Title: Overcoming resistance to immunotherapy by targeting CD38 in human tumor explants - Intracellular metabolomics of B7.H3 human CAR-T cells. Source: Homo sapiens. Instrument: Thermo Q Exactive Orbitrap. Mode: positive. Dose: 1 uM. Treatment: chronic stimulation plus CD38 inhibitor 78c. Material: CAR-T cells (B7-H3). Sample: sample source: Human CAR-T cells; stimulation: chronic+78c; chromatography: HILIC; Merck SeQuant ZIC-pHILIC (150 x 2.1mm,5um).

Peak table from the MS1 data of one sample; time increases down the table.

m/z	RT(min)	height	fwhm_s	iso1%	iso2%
153.114	7.83	4.0e5	21	-	-
294.082	7.83	3.0e5	19	-	-
163.110	7.83	3.0e5	10	-	-
390.104	7.83	2.7e5	38	-	-
170.129	7.85	2.1e6	27	11	-
160.134	7.85	1.8e6	14	-	-
257.027	7.85	9.6e5	14	-	-
274.140	7.87	5.8e5	19	-	-
154.057	7.87	4.6e5	13	-	-
190.051	7.87	3.8e5	59	-	-
377.120	7.87	3.3e5	17	-	-
212.085	7.87	3.1e5	21	-	-
215.103	7.87	3.0e5	22	-	-
346.125	7.87	2.5e5	31	-	-
141.066	7.89	1.7e6	23	7	-
191.103	7.89	5.8e5	23	-	-
239.067	7.89	5.8e5	33	-	-
162.107	7.89	4.8e5	8	-	-
231.062	7.89	3.8e5	20	-	-
263.124	7.89	3.4e5	17	-	-
212.085	7.89	3.3e5	52	-	-
277.041	7.89	2.7e5	31	-	-
144.102	7.91	1.9e6	15	-	-
86.060	7.91	6.6e5	65	-	-
379.122	7.91	4.0e5	10	-	-
209.060	7.91	3.1e5	15	-	-
224.113	7.91	2.7e5	15	-	-
251.988	7.98	4.4e5	33	-	-
275.101	7.98	3.5e5	20	-	-
449.040	7.98	3.4e5	28	-	-
240.098	7.98	2.9e5	43	-	-
216.098	7.98	2.8e5	37	-	-
197.975	7.98	2.7e5	28	-	-
277.089	8.00	5.2e5	14	-	-
296.086	8.00	2.7e5	26	-	-
306.082	8.00	2.7e5	26	-	-
202.071	8.02	1.1e6	20	-	-
318.130	8.02	4.4e5	13	-	-
442.193	8.02	3.2e5	10	-	-
319.114	8.02	2.8e5	33	-	-
186.040	8.02	2.6e5	20	-	-
152.048	8.04	8.2e5	257	-	-
222.098	8.04	7.6e5	27	-	-
250.051	8.04	7.3e5	60	-	-
172.116	8.04	7.1e5	154	-	-
273.120	8.04	6.2e5	15	-	-
240.108	8.04	5.7e5	8	-	-
235.081	8.04	3.9e5	49	-	-
304.151	8.04	3.1e5	13	-	-
253.130	8.04	2.4e5	10	-	-
285.120	8.06	2.8e5	22	-	-
173.056	8.08	2.0e6	14	6	-
329.062	8.08	1.7e6	10	13	-
292.114	8.08	8.2e5	14	12	-
351.044	8.08	7.7e5	9	-	-
211.012	8.08	7.5e5	13	-	-
337.115	8.08	2.8e5	16	-	-
276.119	8.10	8.6e5	15	-	-
207.098	8.10	4.1e5	16	-	-
218.114	8.10	3.7e5	16	-	-
290.269	8.12	2.5e5	66	-	-
249.108	8.14	1.6e6	36	11	-
212.104	8.14	5.3e5	30	-	-
261.121	8.14	5.1e5	43	-	-
212.056	8.14	2.5e5	19	-	-
198.089	8.16	2.0e6	10	7	-
376.136	8.16	6.4e5	28	-	-
195.113	8.16	3.3e5	14	-	-
212.139	8.16	2.8e5	14	-	-
148.097	8.16	2.5e5	23	-	-
101.071	8.16	2.4e5	73	-	-
226.083	8.16	2.4e5	38	-	-
321.093	8.18	5.7e5	50	-	-
351.083	8.18	5.3e5	19	-	-
328.106	8.18	3.3e5	10	-	-
213.124	8.18	3.3e5	43	-	-
106.087	8.20	1.8e6	20	-	-
245.077	8.20	1.2e6	15	8	-
358.125	8.20	1.2e6	37	-	-
159.077	8.20	5.2e5	16	-	-
123.056	8.20	4.6e5	56	-	-
187.144	8.20	3.7e5	222	-	-
164.067	8.20	3.6e5	58	-	-
274.093	8.21	5.5e5	14	-	-
243.109	8.21	5.2e5	14	-	-
244.129	8.21	5.0e5	15	-	-
314.085	8.21	4.0e5	14	-	-
419.165	8.21	3.0e5	10	-	-
267.109	8.21	2.4e5	12	-	-
171.070	8.21	2.4e5	9	-	-
171.064	8.25	1.5e6	10	-	-
149.027	8.25	1.2e6	10	-	-
283.140	8.25	2.8e5	17	-	-
174.063	8.27	1.5e6	10	-	-
168.049	8.27	6.4e5	14	-	-
269.077	8.27	4.8e5	19	-	-
279.119	8.27	4.6e5	16	-	-
77.028	8.27	3.3e5	10	-	-
78.037	8.27	3.2e5	8	-	-
173.067	8.27	3.0e5	9	-	-
271.093	8.29	1.2e6	16	13	-
158.056	8.29	7.9e5	13	-	-
247.129	8.29	7.4e5	10	-	-
123.041	8.29	6.3e5	70	-	-
194.049	8.29	5.2e5	10	-	-
158.093	8.29	4.3e5	17	-	-
376.086	8.29	4.1e5	24	-	-
291.119	8.29	2.9e5	20	-	-
136.062	8.29	2.9e5	57	-	-
252.108	8.29	2.4e5	31	-	-
225.049	8.31	1.9e6	8	-	-
286.104	8.31	7.4e5	30	-	-
163.072	8.31	7.2e5	16	-	-
318.080	8.31	2.6e5	21	-	-
307.040	8.33	4.0e5	8	-	-
137.035	8.35	2.1e6	12	8	-
121.040	8.35	3.5e5	12	-	-
951.046	8.35	2.8e5	12	-	-
312.977	8.35	2.7e5	20	-	-
169.061	8.37	1.2e6	12	13	-
204.087	8.37	5.3e5	21	-	-
279.059	8.37	4.7e5	12	-	-
181.084	8.37	4.3e5	10	-	-
151.051	8.37	4.1e5	10	-	-
199.083	8.37	3.9e5	9	-	-
242.077	8.37	2.7e5	23	-	-
162.076	8.39	2.1e6	12	7	-
179.082	8.39	3.1e5	25	-	-
177.088	8.39	2.5e5	10	-	-
134.081	8.41	1.1e6	12	-	-
235.093	8.41	1.0e6	12	-	-
247.058	8.41	9.6e5	9	-	-
194.118	8.41	9.3e5	201	-	-
88.039	8.41	3.9e5	12	-	-
153.103	8.41	3.0e5	23	-	-
244.093	8.43	1.6e6	14	9	-
209.004	8.43	9.5e5	18	-	-
129.066	8.43	9.1e5	18	-	-
205.069	8.43	8.8e5	14	-	-
296.098	8.43	8.6e5	17	-	-
228.098	8.43	8.3e5	15	-	-
211.019	8.43	6.7e5	10	-	-
196.061	8.43	6.1e5	15	-	-
160.061	8.43	5.4e5	13	-	-
303.083	8.43	4.4e5	15	-	-
144.066	8.43	4.2e5	14	-	-
324.110	8.43	3.6e5	8	-	-
260.077	8.43	3.6e5	37	-	-
269.040	8.43	3.0e5	7	-	-
349.125	8.43	2.6e5	15	-	-
199.072	8.45	9.9e5	13	-	-
259.093	8.45	9.5e5	15	-	-
181.009	8.45	6.0e5	9	-	-
181.061	8.45	4.8e5	14	-	-
378.115	8.45	3.0e5	8	-	-
186.077	8.45	2.7e5	21	-	-
327.109	8.45	2.4e5	6	-	-
298.094	8.47	2.2e6	8	10	-
326.089	8.47	1.4e6	10	-	-
303.050	8.47	1.3e6	7	-	-
333.093	8.47	1.1e6	12	-	-
331.045	8.47	7.9e5	7	-	-
328.105	8.47	7.7e5	7	-	-
333.060	8.47	6.5e5	8	-	-
297.098	8.47	6.0e5	8	-	-
403.147	8.47	4.5e5	13	-	-
104.107	8.47	4.1e5	17	-	-
325.093	8.47	3.8e5	9	-	-
354.084	8.47	3.7e5	10	-	-
284.982	8.47	2.9e5	10	-	-
356.100	8.47	2.8e5	7	-	-
302.054	8.47	2.6e5	8	-	-
248.077	8.48	9.0e5	22	-	-
248.124	8.48	6.1e5	50	-	-
319.024	8.48	4.8e5	7	-	-
150.067	8.48	4.1e5	10	-	-
407.024	8.48	3.6e5	6	-	-
115.076	8.48	3.4e5	56	-	-
359.109	8.48	3.2e5	14	-	-
241.082	8.48	3.2e5	24	-	-
211.108	8.48	3.0e5	22	-	-
350.060	8.48	2.3e5	7	-	-
174.088	8.50	1.5e6	13	-	-
166.061	8.50	3.2e5	10	-	-
315.082	8.50	2.7e5	16	-	-
183.099	8.50	2.7e5	8	-	-
328.078	8.52	9.9e5	10	-	-
172.061	8.52	9.7e5	14	-	-
226.071	8.52	8.5e5	9	-	-
247.140	8.52	6.9e5	10	-	-
264.108	8.52	5.5e5	12	-	-
208.082	8.52	5.2e5	12	-	-
118.065	8.52	5.1e5	72	-	-
388.106	8.52	4.3e5	6	-	-
332.146	8.52	4.2e5	25	-	-
213.095	8.52	3.9e5	18	-	-
238.083	8.52	3.6e5	14	-	-
260.124	8.52	3.3e5	15	-	-
243.098	8.52	3.3e5	10	-	-
125.035	8.52	3.3e5	8	-	-
171.040	8.52	2.5e5	13	-	-
166.071	8.54	1.6e6	28	-	-
215.067	8.54	1.4e6	9	-	-
191.067	8.54	1.3e6	30	-	-
257.077	8.54	1.3e6	21	-	-
282.119	8.54	1.1e6	9	-	-
220.082	8.54	9.3e5	24	-	-
410.084	8.54	9.2e5	9	-	-
302.099	8.54	8.9e5	12	-	-
190.071	8.54	8.2e5	17	-	-
202.072	8.54	7.7e5	16	-	-
357.141	8.54	7.6e5	15	-	-
194.103	8.54	7.2e5	20	-	-
322.077	8.54	6.5e5	37	-	-
195.077	8.54	6.3e5	17	-	-
229.130	8.54	5.7e5	14	-	-
176.092	8.54	5.7e5	36	-	-
261.072	8.54	5.5e5	13	-	-
305.098	8.54	5.5e5	20	-	-
112.040	8.54	5.5e5	16	-	-
440.177	8.54	5.3e5	8	-	-
276.072	8.54	5.2e5	24	-	-
262.092	8.54	4.1e5	18	-	-
231.051	8.54	3.5e5	13	-	-
276.196	8.54	3.3e5	65	-	-
188.056	8.54	3.0e5	20	-	-
266.087	8.54	2.9e5	21	-	-
266.064	8.54	2.7e5	10	-	-
216.087	8.54	2.6e5	22	-	-
272.088	8.54	2.6e5	40	-	-
160.024	8.54	2.5e5	21	-	-
246.109	8.56	9.8e5	13	-	-
218.066	8.56	7.1e5	23	-	-
336.023	8.56	6.6e5	8	-	-
164.056	8.56	5.5e5	20	-	-
289.055	8.56	4.9e5	17	-	-
285.072	8.56	4.3e5	22	-	-
195.062	8.56	4.0e5	16	-	-
142.050	8.56	4.0e5	46	-	-
287.088	8.56	3.3e5	22	-	-
348.056	8.56	2.9e5	5	-	-
273.072	8.56	2.9e5	14	-	-
307.096	8.56	2.8e5	9	-	-
402.068	8.56	2.7e5	10	-	-
225.072	8.56	2.7e5	17	-	-
162.040	8.56	2.7e5	21	-	-
242.114	8.56	2.6e5	23	-	-
201.040	8.56	2.5e5	17	-	-
154.087	8.56	2.5e5	24	-	-
353.100	8.56	2.4e5	8	-	-
178.035	8.56	2.4e5	13	-	-
258.045	8.58	1.8e6	8	-	-
263.000	8.58	5.3e5	14	-	-
338.342	8.58	5.1e5	15	-	-
257.049	8.58	3.8e5	10	-	-
155.034	8.58	2.4e5	18	-	-
243.048	8.60	5.2e5	10	-	-
303.069	8.60	4.9e5	13	-	-
364.017	8.60	3.3e5	13	-	-
304.066	8.60	2.8e5	21	-	-
235.030	8.60	2.7e5	15	-	-
230.114	8.62	2.0e6	16	-	-
307.066	8.62	8.3e5	21	-	-
278.087	8.62	6.8e5	27	-	-
341.060	8.62	6.7e5	10	-	-
140.034	8.62	4.1e5	13	-	-
246.061	8.62	3.6e5	13	-	-
219.050	8.62	2.7e5	18	-	-
323.072	8.62	2.5e5	9	-	-
203.056	8.64	1.6e6	14	10	-
148.061	8.64	1.4e6	30	-	-
236.014	8.64	1.3e6	10	-	-
143.034	8.64	1.2e6	14	-	-
263.088	8.64	1.1e6	16	-	-
306.082	8.64	8.0e5	10	-	-
147.040	8.64	6.9e5	9	-	-
146.045	8.64	6.3e5	20	-	-
189.985	8.64	5.7e5	9	-	-
232.043	8.64	5.5e5	22	-	-
221.066	8.64	3.7e5	14	-	-
261.061	8.64	3.7e5	22	-	-
449.039	8.64	3.3e5	8	-	-
403.010	8.64	2.8e5	8	-	-
251.988	8.64	2.6e5	9	-	-
110.024	8.64	2.6e5	17	-	-
324.093	8.64	2.6e5	14	-	-
161.092	8.64	2.5e5	13	-	-
185.045	8.64	2.4e5	16	-	-
174.040	8.66	2.0e6	22	9	-
166.091	8.66	2.0e6	23	-	-
156.029	8.66	1.9e6	15	8	-
238.092	8.66	7.7e5	10	-	-
214.033	8.66	6.7e5	15	-	-
274.093	8.66	4.0e5	15	-	-
210.061	8.66	4.0e5	17	-	-
209.077	8.66	3.3e5	16	-	-
338.099	8.66	2.6e5	44	-	-
147.029	8.68	1.6e6	8	-	-
130.050	8.68	4.0e5	31	-	-
294.082	8.68	4.0e5	28	-	-
84.045	8.68	3.9e5	31	-	-
391.029	8.68	2.8e5	9	-	-
716.026	8.68	2.8e5	22	-	-
720.020	8.68	2.6e5	18	-	-
313.051	8.68	2.4e5	10	-	-
302.071	8.71	9.6e5	15	-	-
129.019	8.71	5.6e5	10	-	-
236.077	8.71	4.4e5	24	-	-
198.098	8.71	3.5e5	14	-	-
179.041	8.73	1.9e6	14	-	-
118.079	8.73	1.4e6	5	-	-
190.035	8.73	8.9e5	10	-	-
181.038	8.73	6.5e5	14	-	-
208.046	8.73	5.0e5	12	-	-
243.061	8.73	3.0e5	14	-	-
339.048	8.73	2.6e5	13	-	-
177.044	8.75	1.7e6	15	-	-
393.051	8.75	1.6e6	15	-	-
107.066	8.75	9.9e5	5	-	-
79.229	8.75	5.3e5	14	-	-
556.055	8.75	3.7e5	14	-	-
723.053	8.75	3.2e5	14	-	-
164.084	8.75	3.0e5	7	-	-
285.047	8.77	2.3e6	14	-	-
391.054	8.77	1.8e6	15	-	-
707.077	8.77	1.8e6	14	-	-
342.045	8.77	1.7e6	15	-	-
503.052	8.77	1.6e6	15	-	-
283.050	8.77	1.4e6	14	-	-
287.044	8.77	1.4e6	15	-	-
495.064	8.77	1.3e6	14	-	-
450.048	8.77	1.3e6	14	-	-
721.056	8.77	1.0e6	14	-	-
605.064	8.77	8.6e5	13	29	93
395.048	8.77	8.6e5	15	-	-
552.062	8.77	8.2e5	14	-	-
554.058	8.77	8.0e5	13	-	-
389.057	8.77	7.1e5	15	-	-
660.065	8.77	6.7e5	14	-	-
609.058	8.77	5.7e5	7	-	-
662.062	8.77	5.4e5	14	-	-
344.042	8.77	4.6e5	13	-	-
79.007	8.77	4.6e5	14	-	-
79.451	8.77	4.6e5	14	-	-
289.041	8.77	4.5e5	15	-	-
656.071	8.77	4.2e5	14	-	-
551.063	8.77	3.6e5	7	-	-
664.059	8.77	3.5e5	13	-	-
397.045	8.77	3.3e5	14	-	-
452.046	8.77	3.2e5	14	-	-
79.673	8.77	2.6e5	10	-	-
875.072	8.77	2.3e5	5	-	-
442.060	8.79	1.7e6	17	-	-
658.068	8.79	6.9e5	13	-	-
505.049	8.79	6.7e5	14	-	-
550.064	8.79	5.1e5	13	-	-
553.060	8.79	5.0e5	9	-	-
118.050	8.79	4.0e5	14	-	-
79.228	8.79	3.8e5	15	-	-
79.006	8.79	3.3e5	14	-	-
79.450	8.79	3.1e5	14	-	-
603.067	8.81	5.2e5	14	26	-
191.084	8.81	2.4e5	16	-	-
245.077	8.83	5.8e5	8	-	-
269.061	8.83	5.2e5	18	-	-
170.045	8.83	3.9e5	15	-	-
133.074	8.83	3.5e5	5	-	-
718.023	8.83	3.4e5	21	-	-
310.113	8.83	3.3e5	9	-	-
86.096	8.83	3.1e5	5	-	-
174.998	8.83	3.0e5	11	-	-
466.058	8.83	2.7e5	6	-	-
445.055	8.83	2.5e5	15	-	-
124.079	8.83	2.4e5	6	-	-
203.067	8.85	1.9e6	8	-	-
74.060	8.85	1.3e6	8	-	-
388.080	8.85	1.0e6	7	-	-
124.073	8.85	8.7e5	6	-	-
197.056	8.85	6.4e5	11	-	-
366.133	8.85	6.1e5	11	-	-
234.097	8.85	5.8e5	11	-	-
169.040	8.85	5.6e5	5	-	-
457.140	8.85	4.8e5	5	-	-
167.045	8.85	4.7e5	7	-	-
226.082	8.85	4.7e5	13	-	-
80.948	8.85	4.3e5	23	-	-
458.124	8.85	3.7e5	5	-	-
337.051	8.85	3.6e5	7	-	-
156.984	8.85	2.5e5	21	-	-
283.110	8.87	1.8e6	8	13	40
187.069	8.87	1.7e6	7	-	-
227.067	8.87	1.3e6	17	-	-
518.040	8.87	1.2e6	5	-	-
422.051	8.87	1.2e6	6	-	-
344.074	8.87	1.1e6	6	-	-
167.092	8.87	9.1e5	6	-	-
117.082	8.87	5.5e5	10	-	-
98.984	8.87	5.4e5	6	-	-
387.084	8.87	5.4e5	8	-	-
550.134	8.87	5.0e5	3	-	-
